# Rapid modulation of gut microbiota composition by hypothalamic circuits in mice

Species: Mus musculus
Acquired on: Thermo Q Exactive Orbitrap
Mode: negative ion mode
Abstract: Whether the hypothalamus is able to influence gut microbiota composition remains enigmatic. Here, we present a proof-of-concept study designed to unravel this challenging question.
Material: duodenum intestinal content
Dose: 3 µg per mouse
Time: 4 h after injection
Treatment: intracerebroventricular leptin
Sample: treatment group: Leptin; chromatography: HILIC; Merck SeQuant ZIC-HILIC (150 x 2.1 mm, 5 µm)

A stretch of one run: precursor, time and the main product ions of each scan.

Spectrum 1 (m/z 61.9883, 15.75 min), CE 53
61.9883 = 100

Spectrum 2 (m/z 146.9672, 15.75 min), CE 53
61.9883 = 100

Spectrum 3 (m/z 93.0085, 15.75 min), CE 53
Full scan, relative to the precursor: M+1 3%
65.0146 = 100
65.0901 = 71
67.6833 = 59
93.0105 = 97

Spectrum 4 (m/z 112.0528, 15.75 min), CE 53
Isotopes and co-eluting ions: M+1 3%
53.2652 = 5
58.8584 = 4
60.5231 = 4
69.1553 = 4
91.9911 = 6
112.0532 = 100

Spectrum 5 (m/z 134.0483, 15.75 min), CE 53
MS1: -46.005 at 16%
70.9534 = 12
107.0376 = 60
113.9899 = 16
134.0486 = 100

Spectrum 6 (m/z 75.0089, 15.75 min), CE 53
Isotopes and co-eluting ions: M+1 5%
51.1095 = 10
75.0090 = 100

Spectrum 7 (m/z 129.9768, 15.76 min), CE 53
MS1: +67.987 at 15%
57.4263 = 7
61.9884 = 100
65.1095 = 7
76.4145 = 8

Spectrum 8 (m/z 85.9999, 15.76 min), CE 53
64.7469 = 28
67.9449 = 32
73.9179 = 32
86.0003 = 100

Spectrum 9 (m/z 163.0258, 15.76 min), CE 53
55.7703 = 66
55.8242 = 63
60.0824 = 59
62.8241 = 60
67.5753 = 71
73.7080 = 65
86.6873 = 70
104.5772 = 78
120.7353 = 100
150.8243 = 80

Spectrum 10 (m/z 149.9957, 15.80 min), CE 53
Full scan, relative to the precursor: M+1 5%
67.9456 = 38
91.9911 = 100
92.0325 = 42
135.1543 = 50

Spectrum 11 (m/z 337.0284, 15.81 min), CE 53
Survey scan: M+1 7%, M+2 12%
67.9476 = 87
140.0791 = 93
234.7850 = 100
277.1678 = 96
315.0598 = 100

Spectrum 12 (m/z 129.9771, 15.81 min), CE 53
58.0373 = 10
61.9883 = 100
68.0508 = 10
81.8738 = 12
86.0442 = 11
88.8883 = 10
91.9907 = 30

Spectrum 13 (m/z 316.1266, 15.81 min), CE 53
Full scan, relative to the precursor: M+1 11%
61.9883 = 78
91.9938 = 100
120.0567 = 39
127.0226 = 36

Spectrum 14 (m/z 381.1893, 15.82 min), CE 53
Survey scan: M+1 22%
91.9904 = 100
93.0475 = 30
94.9038 = 26
110.9702 = 31
118.8984 = 35

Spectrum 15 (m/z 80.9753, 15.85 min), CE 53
50.5342 = 71
54.5828 = 73
58.2874 = 100
59.4235 = 82
60.4272 = 82
64.7166 = 80
70.6692 = 98
77.4373 = 84

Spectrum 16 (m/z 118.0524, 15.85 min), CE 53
61.0813 = 17
72.0093 = 44
74.0251 = 100
118.0522 = 32

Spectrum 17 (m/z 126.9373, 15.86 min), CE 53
52.3152 = 10
53.8548 = 10
82.9467 = 100
118.8011 = 12

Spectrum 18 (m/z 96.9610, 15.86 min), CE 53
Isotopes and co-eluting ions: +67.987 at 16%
71.0783 = 2
78.9594 = 18
79.9577 = 39
96.9611 = 100

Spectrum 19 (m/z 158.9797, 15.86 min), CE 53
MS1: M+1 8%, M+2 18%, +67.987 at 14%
74.9338 = 27
98.0208 = 26
102.9899 = 100
107.8999 = 24
130.9850 = 75

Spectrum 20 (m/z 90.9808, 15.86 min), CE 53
57.5905 = 100

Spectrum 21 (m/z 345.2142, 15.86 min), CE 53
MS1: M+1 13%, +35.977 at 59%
50.0087 = 72
113.0068 = 92
185.0370 = 89
214.1944 = 100

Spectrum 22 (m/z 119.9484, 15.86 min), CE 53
58.7710 = 15
60.2738 = 17
61.9885 = 100
65.2104 = 17
66.3733 = 18
88.1921 = 18
91.9739 = 21
98.5620 = 22
109.5790 = 19

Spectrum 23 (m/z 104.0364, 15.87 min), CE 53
65.9491 = 34
69.8794 = 30
72.0092 = 59
74.0250 = 100
91.9911 = 74
104.0365 = 47

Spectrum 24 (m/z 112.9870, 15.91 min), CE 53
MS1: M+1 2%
68.9958 = 100
91.9900 = 2
112.9875 = 3

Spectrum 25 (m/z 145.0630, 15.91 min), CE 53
64.7147 = 82
99.0247 = 83
99.4291 = 84
107.5363 = 87
129.9024 = 81
139.7427 = 100

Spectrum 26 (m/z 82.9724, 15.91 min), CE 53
52.4579 = 69
63.4273 = 78
66.5010 = 68
67.3886 = 79
72.5810 = 88
80.2827 = 100

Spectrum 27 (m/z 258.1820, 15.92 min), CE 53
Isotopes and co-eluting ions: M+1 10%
91.9890 = 69
145.1001 = 64
248.0167 = 63
258.1833 = 100

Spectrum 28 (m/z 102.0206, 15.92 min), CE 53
53.5557 = 89
58.7655 = 77
66.1341 = 85
72.3590 = 93
73.3365 = 81
100.4048 = 100

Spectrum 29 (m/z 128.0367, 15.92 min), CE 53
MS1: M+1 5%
54.1986 = 36
55.9174 = 36
59.9527 = 35
68.8033 = 44
73.3395 = 40
74.7883 = 44
84.9439 = 100
106.3351 = 38
119.5082 = 36

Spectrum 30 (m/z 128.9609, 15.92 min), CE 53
84.9437 = 100
85.9779 = 25
121.0788 = 29
125.1522 = 28

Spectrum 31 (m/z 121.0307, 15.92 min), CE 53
59.0661 = 39
73.9179 = 37
76.9386 = 40
82.0605 = 44
115.9300 = 48
121.0311 = 100

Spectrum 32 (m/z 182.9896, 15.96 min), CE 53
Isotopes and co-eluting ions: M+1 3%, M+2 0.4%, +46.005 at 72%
68.9959 = 100
112.9871 = 24

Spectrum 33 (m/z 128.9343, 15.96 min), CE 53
59.0774 = 20
84.9438 = 100
91.9914 = 32
105.8480 = 22

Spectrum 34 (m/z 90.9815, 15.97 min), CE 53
51.5280 = 86
82.2313 = 89
82.5421 = 91
86.7101 = 100

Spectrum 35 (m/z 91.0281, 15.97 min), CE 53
72.4184 = 100
88.0085 = 78
89.1600 = 85

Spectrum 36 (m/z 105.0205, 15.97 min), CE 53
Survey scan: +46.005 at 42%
59.0138 = 100
60.4094 = 15
67.6323 = 15
77.7164 = 14

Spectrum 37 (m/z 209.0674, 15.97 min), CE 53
50.7660 = 67
51.8753 = 58
64.7558 = 59
69.2557 = 65
91.9904 = 100
104.4478 = 88
150.0336 = 70

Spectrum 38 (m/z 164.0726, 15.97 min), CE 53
52.8155 = 64
62.5336 = 75
64.9862 = 80
86.6918 = 84
88.9312 = 100
102.7335 = 100
154.5945 = 89

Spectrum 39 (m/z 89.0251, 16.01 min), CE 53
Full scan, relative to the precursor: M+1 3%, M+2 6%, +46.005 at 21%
71.0139 = 5
78.1114 = 2
82.1078 = 2
87.0095 = 3
89.0251 = 100

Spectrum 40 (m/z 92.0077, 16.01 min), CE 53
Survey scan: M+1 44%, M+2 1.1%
50.2357 = 100
53.1677 = 86
58.8685 = 76
71.5601 = 82
81.2530 = 93

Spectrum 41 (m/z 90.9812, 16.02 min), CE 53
54.7749 = 89
60.9577 = 100

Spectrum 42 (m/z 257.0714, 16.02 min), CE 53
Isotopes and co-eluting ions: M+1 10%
55.8130 = 37
78.1987 = 41
91.9916 = 100
154.4412 = 36
195.0885 = 46
209.6329 = 43
245.3320 = 42

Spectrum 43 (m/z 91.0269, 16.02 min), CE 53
51.4201 = 86
51.6249 = 73
66.0196 = 86
72.9933 = 100
73.6473 = 90
87.6634 = 95

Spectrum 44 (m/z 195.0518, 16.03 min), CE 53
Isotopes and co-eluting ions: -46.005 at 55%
51.9187 = 51
61.0461 = 56
90.9337 = 61
91.9923 = 100
96.9607 = 63
190.0154 = 70

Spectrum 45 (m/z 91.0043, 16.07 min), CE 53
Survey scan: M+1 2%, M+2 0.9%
68.0114 = 76
81.5050 = 100

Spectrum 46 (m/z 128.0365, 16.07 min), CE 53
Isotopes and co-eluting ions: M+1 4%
80.5931 = 4
91.9922 = 8
94.4095 = 4
98.4172 = 5
128.0368 = 100

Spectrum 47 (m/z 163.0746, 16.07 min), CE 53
71.0454 = 15
72.0346 = 34
72.0380 = 6
82.0470 = 7
86.0461 = 21
87.0540 = 12
91.9896 = 11
100.0577 = 100
107.8949 = 8
114.8475 = 7
116.0661 = 9
118.0815 = 10
144.0250 = 8
145.0514 = 34
163.0748 = 71

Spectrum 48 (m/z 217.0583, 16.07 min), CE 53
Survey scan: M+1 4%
61.9884 = 100

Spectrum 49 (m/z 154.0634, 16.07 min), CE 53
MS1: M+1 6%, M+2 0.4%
67.0301 = 39
68.0335 = 35
75.0315 = 24
89.0882 = 26
91.9885 = 32
91.9935 = 47
94.0500 = 100
121.9948 = 29

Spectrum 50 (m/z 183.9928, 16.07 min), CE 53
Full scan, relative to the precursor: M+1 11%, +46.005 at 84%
53.1940 = 8
60.1284 = 8
68.9959 = 100
69.9992 = 38
84.5253 = 10
112.2996 = 11
113.9903 = 21
129.5099 = 10

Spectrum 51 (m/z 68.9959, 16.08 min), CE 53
55.4316 = 88
63.0627 = 100
